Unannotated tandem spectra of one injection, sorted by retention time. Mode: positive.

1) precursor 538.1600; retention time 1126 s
149.045; 964 / 151.041; 249 / 167.055; 156 / 221.084; 196 / 223.066; 158 / 281.051; 922 / 282.051; 424 / 283.048; 997 / 299.061; 782 / 300.062; 380 / 301.059; 951 / 328.963; 156 / 343.015; 218 / 346.973; 298 / 361.025; 205 / 415.036; 165 / 416.037; 171 / 417.034; 1000

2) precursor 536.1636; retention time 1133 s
147.065; 111 / 149.045; 627 / 167.055; 103 / 221.084; 151 / 223.063; 112 / 225.043; 63 / 239.094; 58 / 281.051; 1000 / 299.061; 904 / 326.966; 139 / 341.017; 142 / 344.976; 268 / 355.069; 36 / 359.028; 134 / 415.036; 376

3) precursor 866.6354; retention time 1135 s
478.426; 43 / 526.489; 113 / 527.471; 82 / 610.510; 43 / 781.820; 61 / 804.765; 26 / 806.679; 215 / 807.591; 76 / 808.733; 1000 / 817.428; 52 / 820.737; 28 / 831.143; 43 / 848.748; 46

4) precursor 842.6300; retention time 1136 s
184.110; 47 / 478.482; 51 / 526.522; 40 / 598.192; 42 / 655.670; 52 / 657.653; 137 / 659.561; 138 / 780.639; 53 / 781.591; 38 / 783.584; 1000 / 784.643; 483 / 796.752; 36 / 804.616; 898 / 805.638; 266 / 807.650; 33 / 810.765; 175 / 824.642; 131 / 825.592; 83

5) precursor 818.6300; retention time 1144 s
184.085; 378 / 502.466; 24 / 633.774; 20 / 635.724; 25 / 747.607; 31 / 758.869; 32 / 759.720; 90 / 760.777; 523 / 780.665; 1000 / 781.774; 279 / 783.586; 25 / 786.691; 46 / 788.381; 21 / 801.770; 41

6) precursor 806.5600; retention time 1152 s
623.573; 179 / 746.950; 126 / 747.588; 1000

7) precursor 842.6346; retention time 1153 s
184.048; 379 / 502.408; 52 / 657.790; 45 / 659.628; 62 / 722.706; 30 / 780.611; 36 / 781.646; 43 / 782.648; 125 / 783.620; 433 / 784.661; 1000 / 806.586; 85 / 807.581; 42 / 810.740; 93 / 812.583; 52 / 823.002; 27 / 823.721; 27 / 824.650; 84 / 825.702; 30

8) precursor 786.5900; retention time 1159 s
184.076; 1000 / 185.026; 179 / 186.123; 26

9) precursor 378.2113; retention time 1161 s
95.132; 105 / 101.116; 280 / 111.132; 177 / 113.103; 313 / 115.099; 337 / 123.133; 285 / 137.156; 169 / 141.117; 243 / 155.173; 233 / 157.169; 348 / 171.139; 118 / 248.160; 339 / 316.328; 118 / 318.279; 348 / 343.221; 300 / 349.009; 122 / 360.319; 1000 / 361.233; 870

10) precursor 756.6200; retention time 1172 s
125.000; 29 / 184.073; 1000 / 185.077; 302 / 186.077; 215 / 187.081; 22

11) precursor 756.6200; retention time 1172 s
184.050; 1000 / 185.048; 337 / 186.015; 168 / 631.642; 40 / 632.650; 40 / 756.626; 26

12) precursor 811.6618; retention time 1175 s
184.084; 1000 / 185.062; 271 / 186.053; 108 / 751.699; 32

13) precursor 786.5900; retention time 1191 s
184.080; 1000 / 185.061; 166 / 186.099; 21 / 743.510; 66

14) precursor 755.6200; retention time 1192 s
146.982; 75 / 184.073; 1000 / 185.077; 214 / 186.078; 68 / 631.506; 55

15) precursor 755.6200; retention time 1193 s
184.067; 1000 / 185.080; 183 / 186.064; 51 / 513.441; 32 / 609.646; 35 / 631.641; 424 / 695.656; 62 / 696.630; 39

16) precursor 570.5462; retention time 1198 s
123.117; 56 / 135.156; 91 / 137.179; 38 / 149.122; 62 / 225.209; 449 / 254.312; 203 / 271.195; 84 / 272.305; 1000 / 283.249; 34 / 328.357; 131 / 552.528; 61 / 553.508; 292

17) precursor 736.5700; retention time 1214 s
125.000; 33 / 184.073; 1000 / 185.077; 240 / 186.078; 100

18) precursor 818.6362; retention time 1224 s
184.161; 101 / 689.508; 32 / 690.281; 30 / 758.540; 32 / 759.748; 130 / 760.745; 1000 / 818.637; 37

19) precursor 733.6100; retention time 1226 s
184.073; 1000 / 185.077; 239 / 186.078; 109

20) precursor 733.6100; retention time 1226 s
184.054; 1000 / 185.076; 316 / 186.066; 121 / 715.687; 168

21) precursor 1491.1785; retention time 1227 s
731.660; 480 / 745.723; 33 / 760.651; 679 / 774.657; 81 / 943.705; 1000

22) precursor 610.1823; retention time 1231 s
147.066; 25 / 149.045; 149 / 167.055; 25 / 221.084; 296 / 239.095; 108 / 266.999; 79 / 281.051; 178 / 285.009; 235 / 299.061; 156 / 326.965; 21 / 344.976; 40 / 355.070; 1000 / 400.984; 143 / 415.036; 100 / 418.995; 53 / 489.056; 22

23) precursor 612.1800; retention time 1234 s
149.045; 255 / 221.084; 395 / 222.084; 132 / 223.081; 149 / 239.094; 135 / 266.999; 87 / 281.051; 151 / 283.048; 127 / 285.009; 244 / 286.010; 112 / 287.007; 160 / 299.062; 154 / 301.058; 112 / 355.070; 721 / 356.070; 547 / 357.067; 1000 / 402.982; 167 / 417.035; 141

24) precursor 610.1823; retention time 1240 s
147.066; 29 / 149.045; 195 / 167.055; 32 / 221.084; 323 / 225.043; 28 / 239.094; 116 / 266.999; 114 / 281.051; 198 / 285.009; 321 / 299.061; 186 / 326.965; 31 / 344.976; 60 / 355.070; 1000 / 400.984; 165 / 415.036; 103 / 418.995; 64

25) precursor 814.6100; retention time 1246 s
125.000; 36 / 184.073; 1000 / 185.077; 337 / 186.078; 279 / 187.081; 44

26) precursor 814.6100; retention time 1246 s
184.090; 1000 / 185.060; 382 / 186.055; 307 / 187.110; 49 / 673.683; 55 / 771.558; 72

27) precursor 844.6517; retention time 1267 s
184.060; 251 / 469.419; 50 / 502.480; 107 / 560.771; 53 / 659.748; 114 / 661.593; 99 / 702.372; 42 / 703.798; 46 / 733.708; 40 / 784.879; 105 / 785.690; 935 / 786.770; 1000 / 806.718; 60 / 809.010; 100 / 809.977; 134 / 826.691; 225 / 827.721; 109 / 834.415; 52

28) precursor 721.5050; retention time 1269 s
184.047; 1000 / 269.314; 129 / 387.326; 108 / 533.415; 117 / 574.607; 113 / 591.467; 227 / 596.670; 182 / 597.438; 113 / 609.570; 133 / 647.644; 87 / 661.536; 264 / 663.640; 84 / 685.449; 103 / 686.325; 128 / 703.063; 348 / 703.795; 238 / 704.568; 119 / 712.581; 135

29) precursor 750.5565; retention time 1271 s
125.000; 33 / 146.982; 64 / 184.073; 1000 / 185.077; 230 / 186.078; 101 / 387.288; 98 / 495.254; 47 / 516.542; 21 / 551.337; 34 / 604.541; 24 / 607.392; 34 / 626.520; 40 / 666.041; 22

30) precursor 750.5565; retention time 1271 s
184.050; 1000 / 184.999; 177 / 186.129; 39 / 312.376; 24 / 364.228; 261 / 387.261; 157 / 390.310; 55 / 496.457; 25 / 557.252; 33 / 603.539; 37 / 609.655; 33 / 625.533; 529 / 626.530; 398 / 651.617; 41 / 652.516; 37 / 663.470; 235 / 690.619; 27 / 732.622; 112

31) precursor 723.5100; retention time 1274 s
184.066; 278 / 185.098; 75 / 186.152; 74 / 463.195; 42 / 479.396; 51 / 481.392; 46 / 593.346; 57 / 598.602; 220 / 599.699; 543 / 608.411; 56 / 635.643; 47 / 645.509; 45 / 663.393; 692 / 664.514; 1000 / 665.508; 85 / 687.698; 46 / 705.529; 307 / 706.614; 203

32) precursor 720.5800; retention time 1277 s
184.024; 1000 / 185.030; 246 / 186.040; 69 / 283.226; 21 / 479.449; 52 / 480.419; 20

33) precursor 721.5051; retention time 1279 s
91.880; 23 / 114.994; 24 / 152.142; 24 / 184.073; 1000 / 185.077; 344 / 186.078; 326 / 191.829; 22 / 284.182; 21 / 340.288; 29 / 347.235; 21 / 495.242; 32 / 552.312; 25 / 598.558; 50 / 649.614; 23 / 672.668; 20 / 672.729; 22 / 706.435; 23

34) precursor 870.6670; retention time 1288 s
490.495; 29 / 528.505; 32 / 786.075; 23 / 811.720; 96 / 812.783; 1000 / 830.239; 21 / 834.819; 44 / 840.651; 22 / 852.946; 33

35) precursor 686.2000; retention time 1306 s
149.045; 693 / 221.084; 745 / 223.080; 247 / 225.043; 541 / 239.095; 268 / 281.051; 249 / 285.009; 329 / 341.018; 924 / 342.018; 568 / 343.015; 1000 / 355.070; 665 / 356.070; 381 / 357.067; 705 / 359.028; 932 / 360.028; 580 / 361.026; 951 / 402.982; 217 / 431.087; 443

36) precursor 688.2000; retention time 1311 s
149.045; 534 / 221.084; 485 / 223.080; 414 / 225.043; 348 / 227.039; 260 / 342.018; 288 / 343.015; 991 / 344.017; 447 / 345.013; 473 / 356.069; 268 / 357.067; 674 / 358.067; 276 / 359.033; 347 / 360.029; 322 / 361.026; 1000 / 362.025; 469 / 363.023; 401 / 431.087; 288

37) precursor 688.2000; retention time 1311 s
341.029; 42 / 342.043; 63 / 343.023; 113 / 344.058; 57 / 345.144; 56 / 355.300; 60 / 356.154; 64 / 357.061; 210 / 358.194; 91 / 359.161; 103 / 429.110; 137 / 430.138; 263 / 431.150; 1000 / 432.118; 552 / 433.123; 873 / 655.170; 45 / 670.707; 86 / 671.497; 160

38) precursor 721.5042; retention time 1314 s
184.071; 1000 / 185.118; 77 / 283.228; 71 / 533.310; 34 / 575.584; 31 / 591.413; 69 / 597.517; 72 / 633.547; 32 / 647.468; 30 / 661.640; 149 / 663.520; 96 / 675.402; 39 / 677.557; 34 / 685.639; 31 / 694.604; 77 / 702.683; 57 / 703.725; 220 / 704.820; 89

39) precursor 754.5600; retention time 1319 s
91.054; 36 / 95.086; 36 / 119.085; 61 / 121.102; 36 / 129.054; 55 / 133.101; 36 / 146.981; 147 / 184.073; 1000 / 185.077; 101 / 203.178; 65 / 294.314; 71 / 295.319; 96 / 361.272; 126 / 362.276; 193 / 363.280; 126 / 392.291; 44 / 393.296; 83 / 394.301; 50

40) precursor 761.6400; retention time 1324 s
184.057; 1000 / 185.050; 267 / 186.056; 90 / 742.803; 53 / 743.769; 175

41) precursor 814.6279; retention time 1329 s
184.044; 1000 / 185.049; 70 / 186.057; 35 / 629.645; 25 / 630.623; 55 / 753.727; 131 / 754.670; 590 / 755.649; 105 / 795.781; 66 / 796.789; 31

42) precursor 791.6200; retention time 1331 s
125.000; 35 / 184.073; 1000 / 185.077; 284 / 186.078; 152

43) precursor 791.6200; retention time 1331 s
184.094; 1000 / 185.037; 274 / 186.047; 107

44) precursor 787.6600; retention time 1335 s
184.055; 1000 / 185.048; 286 / 186.048; 91 / 768.868; 22 / 769.731; 203

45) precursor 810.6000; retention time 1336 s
146.982; 628 / 184.073; 312 / 467.249; 26 / 584.577; 20 / 604.597; 21 / 605.549; 300 / 624.570; 62 / 625.573; 221 / 626.575; 842 / 627.530; 809 / 749.563; 136 / 750.568; 1000 / 751.521; 569 / 810.596; 351

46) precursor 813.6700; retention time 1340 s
184.069; 1000 / 185.081; 199 / 186.099; 42 / 753.670; 27 / 794.828; 166 / 795.804; 126

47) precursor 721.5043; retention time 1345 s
184.044; 382 / 283.303; 74 / 425.461; 1000 / 451.018; 83 / 465.361; 229 / 521.471; 75 / 551.516; 100 / 580.671; 307 / 591.476; 112 / 633.522; 97 / 661.489; 369 / 663.495; 101 / 685.561; 73 / 694.669; 210 / 702.720; 129 / 703.576; 368 / 704.482; 196 / 712.212; 70

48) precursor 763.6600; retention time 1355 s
184.032; 1000 / 185.032; 270 / 186.029; 92 / 638.659; 84 / 639.688; 106 / 703.602; 26 / 744.678; 37 / 745.690; 114

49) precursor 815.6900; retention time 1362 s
184.064; 1000 / 185.045; 265 / 186.029; 90 / 796.642; 34 / 797.721; 153 / 815.701; 241

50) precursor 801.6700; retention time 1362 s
184.043; 1000 / 185.042; 189 / 186.050; 32 / 741.605; 22 / 782.781; 164 / 783.764; 102

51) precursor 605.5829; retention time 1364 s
299.289; 608 / 300.373; 28 / 345.370; 26 / 346.387; 517 / 569.683; 41 / 570.650; 703 / 587.685; 61 / 588.628; 1000 / 605.583; 46

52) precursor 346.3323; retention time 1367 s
81.090; 93 / 82.040; 29 / 83.111; 56 / 95.129; 98 / 107.131; 43 / 114.124; 24 / 121.119; 183 / 125.114; 43 / 135.127; 214 / 149.100; 120 / 150.193; 39 / 157.166; 37 / 158.194; 58 / 163.164; 58 / 212.266; 27 / 272.338; 1000 / 329.198; 22

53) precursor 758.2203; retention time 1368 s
147.066; 116 / 149.045; 710 / 167.055; 110 / 207.032; 59 / 221.084; 526 / 225.043; 349 / 239.095; 200 / 281.051; 1000 / 285.009; 164 / 299.061; 895 / 326.965; 95 / 341.018; 678 / 344.976; 189 / 355.070; 522 / 359.028; 675 / 415.036; 635 / 429.088; 202 / 475.003; 75

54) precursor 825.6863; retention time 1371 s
184.061; 1000 / 765.778; 64 / 766.743; 347 / 796.599; 38 / 807.845; 229

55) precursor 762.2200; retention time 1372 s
146.982; 153 / 149.045; 235 / 151.042; 104 / 184.073; 1000 / 221.084; 111 / 225.043; 93 / 281.050; 149 / 282.051; 112 / 283.048; 187 / 299.061; 135 / 300.062; 99 / 301.058; 176 / 343.016; 139 / 357.068; 101 / 361.026; 135 / 417.035; 141 / 419.032; 75 / 638.585; 968

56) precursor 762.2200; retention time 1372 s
184.084; 118 / 281.052; 120 / 282.039; 77 / 283.043; 197 / 284.058; 58 / 299.028; 44 / 301.058; 43 / 357.089; 39 / 430.202; 38 / 431.101; 105 / 432.239; 57 / 433.212; 64 / 504.177; 67 / 505.154; 210 / 506.138; 159 / 507.117; 192 / 638.681; 1000 / 744.759; 50

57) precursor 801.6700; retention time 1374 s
184.056; 1000 / 185.060; 160 / 186.115; 27 / 782.748; 160 / 783.852; 108

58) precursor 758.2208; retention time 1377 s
146.982; 94 / 147.066; 123 / 149.045; 716 / 167.055; 110 / 184.073; 652 / 221.084; 529 / 225.043; 348 / 239.095; 207 / 281.051; 1000 / 285.009; 143 / 299.061; 902 / 326.966; 116 / 341.018; 667 / 344.976; 247 / 355.070; 437 / 359.028; 652 / 415.036; 619 / 429.088; 149

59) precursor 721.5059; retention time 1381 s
184.131; 227 / 465.512; 127 / 483.490; 132 / 493.432; 144 / 495.577; 141 / 575.563; 132 / 577.642; 118 / 591.542; 225 / 633.484; 119 / 647.601; 130 / 661.511; 593 / 663.491; 267 / 685.548; 207 / 686.648; 158 / 694.792; 323 / 702.873; 421 / 703.705; 1000 / 704.729; 330

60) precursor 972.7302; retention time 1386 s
184.072; 193 / 269.720; 103 / 300.043; 112 / 306.007; 161 / 330.037; 105 / 334.936; 98 / 432.513; 113 / 532.196; 118 / 679.700; 90 / 749.028; 126 / 887.611; 252 / 914.623; 205 / 929.564; 123 / 972.734; 1000

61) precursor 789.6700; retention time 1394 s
184.120; 1000 / 185.021; 157 / 186.067; 23 / 770.782; 166 / 771.802; 69

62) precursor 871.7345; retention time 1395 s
615.718; 120 / 633.368; 209 / 687.933; 88 / 688.696; 840 / 772.904; 51 / 811.685; 203 / 812.759; 1000 / 813.846; 204 / 834.102; 89 / 835.869; 142 / 836.987; 59 / 840.252; 70 / 841.932; 66 / 842.810; 91 / 853.209; 144 / 853.922; 426 / 854.767; 104 / 862.651; 47

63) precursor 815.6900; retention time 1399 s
184.067; 1000 / 185.062; 280 / 186.077; 82 / 796.920; 21 / 797.808; 308

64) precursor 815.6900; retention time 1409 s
184.069; 1000 / 185.093; 243 / 186.113; 82 / 796.928; 36 / 797.842; 279

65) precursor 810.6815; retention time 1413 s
125.000; 30 / 146.982; 80 / 184.073; 1000 / 185.077; 75 / 198.088; 25 / 626.584; 45 / 627.588; 292 / 628.595; 195 / 751.579; 116 / 752.588; 120 / 810.671; 50

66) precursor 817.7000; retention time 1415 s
184.048; 1000 / 185.046; 279 / 186.072; 98 / 798.710; 23 / 799.765; 141

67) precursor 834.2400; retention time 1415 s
149.045; 262 / 221.084; 473 / 225.043; 138 / 239.094; 206 / 281.051; 365 / 283.048; 134 / 299.061; 344 / 300.062; 116 / 301.059; 130 / 341.016; 116 / 355.069; 1000 / 356.070; 513 / 357.067; 743 / 359.028; 134 / 415.036; 172 / 416.036; 123 / 417.035; 193 / 632.634; 195

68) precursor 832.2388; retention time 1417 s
147.066; 56 / 149.045; 288 / 167.055; 44 / 184.073; 44 / 221.084; 433 / 225.043; 178 / 239.095; 160 / 266.999; 63 / 281.051; 404 / 285.009; 212 / 299.061; 367 / 341.017; 212 / 344.976; 72 / 355.070; 1000 / 359.028; 204 / 400.984; 109 / 415.036; 215 / 429.089; 61

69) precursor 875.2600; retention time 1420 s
117.058; 27 / 146.982; 34 / 184.073; 1000 / 195.881; 28 / 240.070; 23 / 270.247; 23 / 299.151; 29 / 322.800; 28 / 343.134; 27 / 485.919; 24 / 503.852; 28 / 593.262; 23 / 659.087; 26 / 669.617; 36 / 679.702; 29 / 691.607; 60 / 815.592; 276 / 816.594; 104

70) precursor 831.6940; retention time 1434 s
184.014; 1000 / 771.800; 61 / 772.657; 22 / 813.750; 410

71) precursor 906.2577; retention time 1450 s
147.066; 79 / 149.045; 453 / 184.073; 116 / 207.032; 77 / 221.084; 672 / 225.043; 393 / 239.095; 247 / 266.999; 86 / 281.051; 451 / 285.009; 292 / 299.062; 392 / 341.018; 699 / 344.976; 81 / 355.070; 1000 / 359.028; 666 / 400.985; 170 / 415.037; 189 / 429.089; 320

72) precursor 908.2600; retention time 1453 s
149.045; 735 / 184.073; 380 / 221.084; 848 / 225.043; 549 / 239.095; 351 / 279.146; 552 / 281.050; 558 / 285.009; 367 / 299.061; 497 / 341.017; 673 / 342.018; 343 / 343.015; 338 / 355.069; 1000 / 356.071; 445 / 357.067; 529 / 359.028; 719 / 360.028; 317 / 361.026; 376

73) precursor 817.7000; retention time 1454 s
184.130; 1000 / 185.036; 214 / 186.038; 47 / 798.880; 157 / 799.880; 144

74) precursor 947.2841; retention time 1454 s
184.073; 1000 / 212.025; 50 / 212.890; 44 / 244.200; 40 / 260.833; 40 / 299.259; 49 / 309.067; 45 / 643.966; 42 / 649.313; 53 / 654.606; 58 / 662.697; 48 / 741.254; 51 / 780.275; 39

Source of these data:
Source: Homo sapiens
MS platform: LTQ Velos ETD
Clinical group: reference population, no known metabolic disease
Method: LC-MS/MS lipidomics positive mode
Material: blood plasma
Project: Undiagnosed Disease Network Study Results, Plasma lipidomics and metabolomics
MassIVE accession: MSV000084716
